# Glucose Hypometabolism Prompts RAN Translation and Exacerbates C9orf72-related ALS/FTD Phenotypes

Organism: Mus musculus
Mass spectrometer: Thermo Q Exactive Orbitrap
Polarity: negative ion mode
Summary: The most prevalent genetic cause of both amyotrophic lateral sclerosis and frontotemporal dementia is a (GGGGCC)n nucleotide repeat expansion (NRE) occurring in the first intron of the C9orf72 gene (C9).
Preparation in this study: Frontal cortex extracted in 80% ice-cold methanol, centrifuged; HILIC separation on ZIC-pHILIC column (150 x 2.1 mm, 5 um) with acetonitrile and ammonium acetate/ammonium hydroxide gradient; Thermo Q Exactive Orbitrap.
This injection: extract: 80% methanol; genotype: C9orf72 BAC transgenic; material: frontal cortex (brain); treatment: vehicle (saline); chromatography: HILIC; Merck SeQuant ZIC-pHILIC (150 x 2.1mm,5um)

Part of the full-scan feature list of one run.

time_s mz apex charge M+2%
704 155.035 3.7e4 - -
704 189.040 3.6e4 - -
704 436.050 3.6e4 - -
704 466.013 3.3e4 - -
704 284.267 2.9e4 - -
704 173.957 2.4e4 - -
704 205.071 2.4e4 - -
704 152.996 2.4e4 - -
704 119.001 2.4e4 - -
704 157.062 2.1e4 - -
705 217.989 2.2e5 - -
705 337.077 1.0e5 - -
705 247.039 9.6e4 - -
705 266.088 8.7e4 - -
705 560.080 7.9e4 - -
705 340.997 7.7e4 - -
705 191.056 7.6e4 - -
705 237.988 6.9e4 - -
705 117.056 5.7e4 - -
705 188.124 5.2e4 - -
705 147.946 4.8e4 - -
705 185.082 4.5e4 - -
705 704.088 4.2e4 - -
705 166.051 4.1e4 - -
705 175.988 3.6e4 - -
705 103.004 3.6e4 - -
705 125.047 3.4e4 - -
705 233.041 3.1e4 - -
705 203.023 3.1e4 - -
705 193.014 3.1e4 - -
705 152.071 2.8e4 - -
705 112.015 2.6e4 - -
705 168.030 2.6e4 - -
705 183.041 2.2e4 - -
705 385.016 2.1e4 - -
706 260.088 8.3e4 - -
706 353.072 7.9e4 - -
706 265.019 6.0e4 - -
706 558.132 5.6e4 - -
706 372.970 5.0e4 - -
706 383.972 4.6e4 - -
706 101.061 4.0e4 - -
706 351.099 3.4e4 - -
706 175.061 3.1e4 - -
706 112.014 2.9e4 - -
706 127.998 2.8e4 - -
706 140.046 2.7e4 - -
706 96.987 2.5e4 - -
706 163.015 2.3e4 - -
706 152.046 2.2e4 - -
707 178.043 1.3e5 - -
707 275.125 1.3e5 - -
707 99.045 1.1e5 - -
707 533.031 4.5e4 - -
707 108.045 3.7e4 - -
707 218.030 3.4e4 - -
707 335.011 3.3e4 - -
707 360.070 3.1e4 - -
707 391.021 3.0e4 - -
707 100.985 2.8e4 - -
707 165.055 2.5e4 - -
707 140.022 2.4e4 - -
707 111.045 2.2e4 - -
707 129.092 2.1e4 - -
707 141.056 2.0e4 - -
707 158.127 1.6e4 - -
709 172.958 2.0e5 - -
709 295.966 8.0e4 - -
709 127.003 7.0e4 - -
709 390.981 6.3e4 - -
709 405.043 6.1e4 - -
709 362.049 5.3e4 - -
709 158.910 4.5e4 - -
709 333.059 4.5e4 - -
709 364.984 4.2e4 - -
709 342.996 3.8e4 - -
709 213.026 2.9e4 - -
709 150.056 2.8e4 - -
709 130.999 2.6e4 - -
709 87.045 2.4e4 - -
709 119.069 2.3e4 - -
709 128.039 2.3e4 - -
709 132.868 2.2e4 - -
709 165.030 2.0e4 - -
709 129.032 1.6e4 - -
710 200.056 2.0e5 - -
710 306.989 1.6e5 - -
710 281.044 1.6e5 - -
710 211.001 1.4e5 - -
710 384.966 8.6e4 - -
710 392.013 8.3e4 - -
710 421.038 7.1e4 - -
710 270.968 6.8e4 - -
710 536.095 6.4e4 - -
710 326.961 6.2e4 - -
710 248.983 6.1e4 - -
710 194.905 5.9e4 - -
710 304.044 5.4e4 - -
710 312.025 4.6e4 - -
710 169.062 3.5e4 - -
